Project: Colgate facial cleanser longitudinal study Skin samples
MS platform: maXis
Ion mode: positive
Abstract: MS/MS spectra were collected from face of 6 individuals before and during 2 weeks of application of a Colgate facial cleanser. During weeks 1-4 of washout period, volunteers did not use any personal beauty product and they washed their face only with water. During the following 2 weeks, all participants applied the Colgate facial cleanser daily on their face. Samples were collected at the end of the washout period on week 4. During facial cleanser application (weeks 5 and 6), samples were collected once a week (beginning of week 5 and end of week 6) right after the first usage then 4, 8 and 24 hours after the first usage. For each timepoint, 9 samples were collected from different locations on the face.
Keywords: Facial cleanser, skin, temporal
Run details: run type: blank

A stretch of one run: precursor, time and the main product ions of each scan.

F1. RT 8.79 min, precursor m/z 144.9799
[
pic 86.051 intensité 59
pic 103.054 intensité 138
pic 103.951 intensité 59
pic 121.967 intensité 524
pic 131.962 intensité 106
pic 144.981 intensité 1000
]

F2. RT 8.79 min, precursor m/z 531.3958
[
pic 145.076 intensité 109
pic 151.072 intensité 84
pic 163.110 intensité 87
pic 163.154 intensité 87
pic 165.086 intensité 104
pic 193.130 intensité 106
pic 197.127 intensité 84
pic 217.206 intensité 82
pic 227.146 intensité 84
pic 240.056 intensité 117
pic 270.265 intensité 155
pic 275.158 intensité 1000
pic 275.199 intensité 183
pic 289.211 intensité 107
pic 295.235 intensité 93
pic 369.317 intensité 103
pic 528.453 intensité 101
pic 531.400 intensité 538
]

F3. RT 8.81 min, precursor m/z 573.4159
[
pic 86.064 intensité 45
pic 93.074 intensité 35
pic 95.087 intensité 34
pic 228.126 intensité 45
pic 253.116 intensité 35
pic 295.226 intensité 98
pic 317.174 intensité 551
pic 317.225 intensité 121
pic 318.180 intensité 59
pic 319.188 intensité 465
pic 319.239 intensité 37
pic 320.195 intensité 77
pic 398.354 intensité 44
pic 412.334 intensité 34
pic 517.374 intensité 38
pic 570.474 intensité 42
pic 571.345 intensité 64
pic 573.417 intensité 1000
]

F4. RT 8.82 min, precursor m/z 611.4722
[
pic 118.088 intensité 208
pic 136.079 intensité 235
pic 173.155 intensité 259
pic 183.102 intensité 700
pic 201.163 intensité 222
pic 220.172 intensité 276
pic 281.249 intensité 215
pic 295.189 intensité 1000
pic 296.187 intensité 266
pic 325.292 intensité 259
pic 372.242 intensité 212
pic 411.366 intensité 232
pic 421.373 intensité 259
pic 423.356 intensité 901
pic 424.363 intensité 321
pic 430.278 intensité 256
pic 609.485 intensité 225
pic 611.477 intensité 447
]

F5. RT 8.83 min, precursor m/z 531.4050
[
pic 189.107 intensité 168
pic 199.052 intensité 180
pic 200.078 intensité 174
pic 223.094 intensité 142
pic 231.097 intensité 136
pic 241.223 intensité 136
pic 275.160 intensité 448
pic 277.181 intensité 142
pic 283.258 intensité 201
pic 305.210 intensité 239
pic 321.163 intensité 174
pic 349.225 intensité 150
pic 474.432 intensité 239
pic 495.337 intensité 195
pic 515.467 intensité 150
pic 528.376 intensité 142
pic 529.288 intensité 150
pic 531.398 intensité 1000
]

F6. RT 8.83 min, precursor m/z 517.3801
[
pic 91.050 intensité 50
pic 120.079 intensité 58
pic 124.091 intensité 60
pic 135.085 intensité 70
pic 177.122 intensité 50
pic 195.137 intensité 114
pic 205.130 intensité 55
pic 233.111 intensité 429
pic 235.094 intensité 67
pic 235.122 intensité 115
pic 244.116 intensité 77
pic 251.112 intensité 86
pic 259.123 intensité 71
pic 299.059 intensité 58
pic 515.306 intensité 150
pic 515.352 intensité 153
pic 515.412 intensité 127
pic 517.377 intensité 1000
]

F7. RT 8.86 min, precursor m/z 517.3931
[
pic 95.095 intensité 144
pic 99.077 intensité 127
pic 195.137 intensité 192
pic 199.145 intensité 126
pic 220.143 intensité 105
pic 233.111 intensité 1000
pic 233.191 intensité 127
pic 234.121 intensité 292
pic 235.118 intensité 127
pic 235.141 intensité 192
pic 236.138 intensité 119
pic 267.153 intensité 117
pic 274.144 intensité 112
pic 390.415 intensité 110
pic 459.334 intensité 104
pic 479.392 intensité 100
pic 502.474 intensité 119
pic 515.351 intensité 318
]

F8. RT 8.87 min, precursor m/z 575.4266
[
pic 107.087 intensité 117
pic 109.097 intensité 94
pic 117.092 intensité 102
pic 151.102 intensité 94
pic 213.162 intensité 95
pic 292.157 intensité 89
pic 295.244 intensité 158
pic 303.156 intensité 99
pic 318.178 intensité 92
pic 319.146 intensité 120
pic 319.180 intensité 934
pic 320.185 intensité 133
pic 337.248 intensité 106
pic 373.308 intensité 120
pic 412.367 intensité 131
pic 573.327 intensité 138
pic 573.404 intensité 108
pic 575.424 intensité 1000
]

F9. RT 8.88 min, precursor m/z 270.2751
[
pic 211.094 intensité 797
pic 217.157 intensité 1000
pic 227.062 intensité 644
pic 268.154 intensité 390
]

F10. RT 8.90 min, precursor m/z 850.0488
[
pic 87.041 intensité 54
pic 117.090 intensité 58
pic 147.119 intensité 54
pic 173.146 intensité 92
pic 226.926 intensité 57
pic 294.987 intensité 53
pic 328.969 intensité 61
pic 359.949 intensité 62
pic 543.973 intensité 59
pic 553.410 intensité 54
pic 563.977 intensité 92
pic 675.988 intensité 106
pic 807.997 intensité 1000
pic 808.992 intensité 203
pic 809.077 intensité 68
pic 847.575 intensité 61
pic 847.610 intensité 83
pic 850.043 intensité 287
]

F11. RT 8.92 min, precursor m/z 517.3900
[
pic 109.098 intensité 368
pic 132.104 intensité 335
pic 157.093 intensité 346
pic 175.156 intensité 406
pic 199.137 intensité 270
pic 208.177 intensité 303
pic 215.147 intensité 449
pic 233.145 intensité 297
pic 235.127 intensité 514
pic 261.165 intensité 335
pic 263.172 intensité 395
pic 324.302 intensité 276
pic 334.320 intensité 281
pic 337.190 intensité 351
pic 501.313 intensité 281
pic 515.347 intensité 1000
pic 515.398 intensité 524
pic 517.389 intensité 622
]

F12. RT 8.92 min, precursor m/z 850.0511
[
pic 227.161 intensité 62
pic 233.177 intensité 66
pic 260.165 intensité 61
pic 317.930 intensité 77
pic 319.923 intensité 75
pic 320.904 intensité 64
pic 328.236 intensité 65
pic 359.942 intensité 78
pic 451.945 intensité 77
pic 523.956 intensité 57
pic 543.977 intensité 72
pic 564.960 intensité 63
pic 675.984 intensité 98
pic 807.995 intensité 1000
pic 808.978 intensité 265
pic 810.032 intensité 60
pic 846.570 intensité 59
pic 847.593 intensité 120
]
